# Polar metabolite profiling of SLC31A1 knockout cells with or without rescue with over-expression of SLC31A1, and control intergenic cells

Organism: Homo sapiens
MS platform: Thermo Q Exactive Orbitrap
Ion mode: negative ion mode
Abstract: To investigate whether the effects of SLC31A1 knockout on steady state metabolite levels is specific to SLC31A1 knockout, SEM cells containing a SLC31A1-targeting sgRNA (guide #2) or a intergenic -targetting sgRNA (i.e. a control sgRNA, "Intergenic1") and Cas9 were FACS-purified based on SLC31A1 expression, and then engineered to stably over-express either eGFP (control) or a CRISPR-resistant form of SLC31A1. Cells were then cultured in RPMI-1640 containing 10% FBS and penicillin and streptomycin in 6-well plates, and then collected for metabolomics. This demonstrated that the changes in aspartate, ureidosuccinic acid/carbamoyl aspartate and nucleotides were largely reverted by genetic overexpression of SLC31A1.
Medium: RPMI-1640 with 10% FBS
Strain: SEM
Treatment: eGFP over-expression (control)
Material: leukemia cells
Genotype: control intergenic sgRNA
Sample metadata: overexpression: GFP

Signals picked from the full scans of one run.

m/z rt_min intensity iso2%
360.025 8.90 6.2e5 -
290.069 8.90 5.9e5 -
288.053 8.90 5.4e5 -
233.011 8.90 5.3e5 -
207.051 8.90 4.8e5 -
152.996 8.90 4.8e5 -
348.062 8.90 4.7e5 -
378.970 8.90 4.6e5 -
317.067 8.90 4.2e5 -
359.974 8.90 4.1e5 -
549.176 8.90 4.0e5 -
341.964 8.90 3.7e5 -
373.014 8.90 3.4e5 -
185.003 8.90 3.3e5 -
428.932 8.90 3.2e5 -
289.037 8.90 3.0e5 -
467.945 8.90 2.9e5 -
264.983 8.92 2.9e6 -
360.971 8.92 1.0e6 -
349.058 8.92 9.7e5 -
270.014 8.92 3.3e5 -
291.969 8.92 3.6e6 27
165.033 8.92 3.4e6 -
135.895 8.92 3.2e6 -
165.034 8.92 3.2e6 -
351.037 8.92 2.9e6 27
346.991 8.92 2.7e6 -
292.084 8.92 2.5e6 -
165.047 8.92 2.4e6 -
333.027 8.92 2.3e6 -
361.022 8.92 1.9e6 -
293.076 8.92 1.6e6 -
218.067 8.92 1.2e6 -
291.016 8.92 1.2e6 -
165.031 8.92 1.1e6 -
222.062 8.92 1.1e6 -
196.025 8.92 1.1e6 -
282.993 8.92 1.1e6 -
303.016 8.92 1.0e6 -
378.036 8.92 1.0e6 -
